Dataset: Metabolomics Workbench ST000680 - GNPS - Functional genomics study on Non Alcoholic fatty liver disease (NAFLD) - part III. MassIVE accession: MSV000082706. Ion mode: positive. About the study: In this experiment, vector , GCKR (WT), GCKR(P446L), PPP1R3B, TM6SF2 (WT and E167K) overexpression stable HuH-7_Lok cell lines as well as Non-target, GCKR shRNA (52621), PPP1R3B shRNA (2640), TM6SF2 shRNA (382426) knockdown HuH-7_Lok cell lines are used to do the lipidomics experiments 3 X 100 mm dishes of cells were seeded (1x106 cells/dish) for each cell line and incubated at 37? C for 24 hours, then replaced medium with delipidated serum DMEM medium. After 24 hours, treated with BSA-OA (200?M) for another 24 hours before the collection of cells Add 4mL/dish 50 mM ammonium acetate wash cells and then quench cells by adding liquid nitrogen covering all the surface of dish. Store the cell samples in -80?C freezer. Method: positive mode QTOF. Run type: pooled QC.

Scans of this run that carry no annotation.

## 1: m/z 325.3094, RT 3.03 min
308.1826 (559), 307.2591 (279), 280.1645 (400), 280.1559 (999), 223.0968 (119), 150.0290 (195), 149.0235 (583), 127.0891 (90)
109.1050 (166), 95.0869 (116), 93.0660 (77), 88.1100 (448), 59.0640 (245)

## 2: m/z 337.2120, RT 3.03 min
337.2106 (792), 279.0930 (38), 225.1441 (44), 59.0631 (999)

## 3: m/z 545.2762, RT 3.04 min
545.2798 (572), 435.1690 (999), 379.1048 (113), 229.0031 (334), 183.0417 (100), 165.0312 (36)

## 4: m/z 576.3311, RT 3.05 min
576.3322 (999), 559.3530 (50), 558.4628 (209), 558.4459 (84), 531.3176 (98), 531.2712 (991), 516.1757 (80), 411.1860 (107)
397.1984 (169), 307.1181 (62), 280.1627 (118), 263.1259 (109), 133.0635 (86), 119.0859 (330)

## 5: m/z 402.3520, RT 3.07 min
402.3570 (999), 385.3516 (31), 385.3359 (31), 385.3004 (20), 367.3701 (20), 367.3525 (30), 367.3085 (70), 301.1387 (72)
269.2452 (149), 211.2053 (45), 174.1470 (41), 156.1339 (13), 129.0595 (41), 116.1017 (11)

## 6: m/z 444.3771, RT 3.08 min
444.3810 (999), 427.3724 (26), 427.3396 (36), 409.3763 (48), 409.3263 (57), 395.3162 (108), 384.2345 (25), 377.3474 (37)
363.3503 (30), 363.2895 (48), 345.3305 (23), 303.2669 (22), 88.1127 (27), 59.0627 (312)

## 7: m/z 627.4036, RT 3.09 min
627.4031 (999), 610.4885 (68), 610.4149 (94), 610.3942 (51), 567.3765 (181), 434.3736 (115), 433.3851 (58), 219.1728 (861)
203.1443 (39)

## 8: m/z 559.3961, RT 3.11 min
559.4023 (999), 542.1484 (44), 541.4800 (39), 541.4626 (161), 523.4763 (29), 523.4473 (72), 499.1743 (126), 358.0781 (36)
185.1398 (17), 119.0850 (21), 59.0621 (180)

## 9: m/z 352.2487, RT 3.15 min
352.2535 (669), 335.3015 (49), 335.2679 (49), 335.1969 (197), 74.0980 (999)

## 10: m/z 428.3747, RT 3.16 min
428.3705 (268), 411.3848 (141), 411.3488 (456), 411.3167 (182), 393.3731 (999), 393.3420 (154), 379.3146 (332), 375.3574 (180)
361.3167 (353), 357.3412 (88), 327.2119 (112), 308.2577 (163), 249.2159 (73), 165.1212 (80)

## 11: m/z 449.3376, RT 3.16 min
449.3439 (999), 389.3033 (26), 389.2659 (166), 367.2791 (816), 315.2259 (46), 104.9941 (54), 59.0631 (318)

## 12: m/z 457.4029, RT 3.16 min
457.3980 (999), 440.3780 (109), 439.2583 (36), 423.2366 (142), 422.3819 (107), 404.3589 (104), 397.2859 (138), 323.2391 (93)
193.0816 (48), 179.0623 (46), 81.0755 (62), 59.0665 (13)

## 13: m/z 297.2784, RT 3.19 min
280.1623 (304), 279.2273 (47), 206.0899 (264), 205.0871 (73), 150.0272 (877), 149.0231 (999), 121.0303 (37)

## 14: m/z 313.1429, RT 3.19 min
313.1452 (635), 296.2886 (76), 239.0761 (34), 212.0871 (43), 205.0824 (353), 149.0240 (999), 121.0332 (56), 109.0992 (31)
91.0548 (678), 83.0899 (60), 65.0435 (33)

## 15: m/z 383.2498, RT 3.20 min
323.2246 (999), 301.1421 (87)

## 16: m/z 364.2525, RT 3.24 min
347.3051 (305), 347.2417 (42), 329.2935 (292), 323.2244 (999), 273.2592 (33), 254.2479 (44)

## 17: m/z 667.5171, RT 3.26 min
667.5148 (999), 607.4929 (279), 383.2482 (44), 323.2253 (274), 309.2091 (188)

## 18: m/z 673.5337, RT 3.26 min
673.5317 (965), 613.5086 (102), 389.2625 (79), 367.2790 (166), 329.2413 (999)

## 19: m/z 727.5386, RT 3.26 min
667.5151 (999), 607.4945 (174), 443.2701 (172), 383.2479 (58), 323.2277 (85), 309.2083 (93)

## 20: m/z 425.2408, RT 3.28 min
425.2368 (116), 408.2618 (41), 393.3184 (30), 384.2903 (40), 384.2495 (211), 365.2579 (112), 343.1938 (109), 324.2314 (999)
323.2252 (304)

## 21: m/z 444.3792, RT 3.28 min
444.3778 (999), 427.3676 (39), 409.3773 (29), 409.3254 (26), 395.3247 (30), 384.2536 (113), 381.3672 (14), 363.2919 (17)
342.2391 (42), 324.2742 (10), 324.2270 (302), 323.2232 (87), 310.2137 (32), 59.0622 (288)

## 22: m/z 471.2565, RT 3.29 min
454.4150 (450), 454.3360 (169), 454.2127 (56), 453.3693 (281), 436.3971 (248), 436.3847 (110), 430.3250 (110), 418.3727 (999)
413.2803 (215), 413.2535 (698), 411.2852 (161), 113.0564 (168), 59.0728 (61), 59.0611 (112)

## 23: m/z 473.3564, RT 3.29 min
473.3586 (999), 420.3943 (86), 415.2908 (43), 413.2555 (219), 301.1340 (72), 88.1140 (46), 59.0621 (247)

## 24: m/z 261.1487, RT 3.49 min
244.1111 (181), 243.1572 (181), 226.1765 (465), 201.0665 (110), 200.0576 (492), 160.0354 (147), 160.0038 (244), 159.0298 (195)
158.9904 (536), 141.0068 (275), 139.9985 (183), 99.9803 (245), 98.9757 (999)

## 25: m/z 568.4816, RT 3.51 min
551.4899 (89), 551.4615 (321), 551.4299 (55), 551.3842 (55), 551.3556 (129), 550.4600 (94), 533.4514 (999), 515.4544 (182)
515.4301 (137), 508.3501 (53), 497.4410 (74), 497.4266 (98), 279.2346 (79), 265.2155 (115)

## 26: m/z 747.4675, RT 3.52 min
730.4361 (203), 729.5344 (67), 729.5001 (170), 674.3796 (390), 674.3495 (80), 618.3169 (999), 600.3015 (71), 562.2572 (342)
506.1898 (461), 438.2134 (65), 438.1893 (65), 294.1287 (99), 276.0944 (91), 177.0863 (67)

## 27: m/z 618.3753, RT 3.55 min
618.3825 (999), 601.3424 (46), 600.4879 (46), 600.4464 (57), 559.1420 (11), 506.1806 (42), 441.3266 (46), 441.3166 (29)
340.3542 (72), 339.3219 (74), 88.1128 (166), 59.0637 (18)

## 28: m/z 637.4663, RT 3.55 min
637.4642 (999), 628.9885 (19), 628.9632 (80), 628.9227 (26), 601.4085 (41), 581.2465 (145), 581.2144 (26), 577.3044 (18)
525.1770 (67), 449.1577 (25), 393.0781 (18), 385.3746 (23), 177.1095 (31), 133.0883 (25)

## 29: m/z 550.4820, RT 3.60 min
550.4744 (702), 541.9014 (280), 533.4539 (999), 533.2798 (188), 515.4488 (312), 497.4363 (125), 490.2586 (292), 318.1041 (36)
177.1113 (32), 133.0823 (40)

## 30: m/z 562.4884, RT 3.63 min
562.4941 (999), 545.4649 (31), 545.4406 (89), 545.3018 (47), 544.4842 (162), 527.4384 (15), 503.3316 (45), 502.3489 (30)
413.2801 (41), 355.0772 (38), 305.2530 (23), 167.0703 (26), 88.1108 (94), 59.0622 (15)
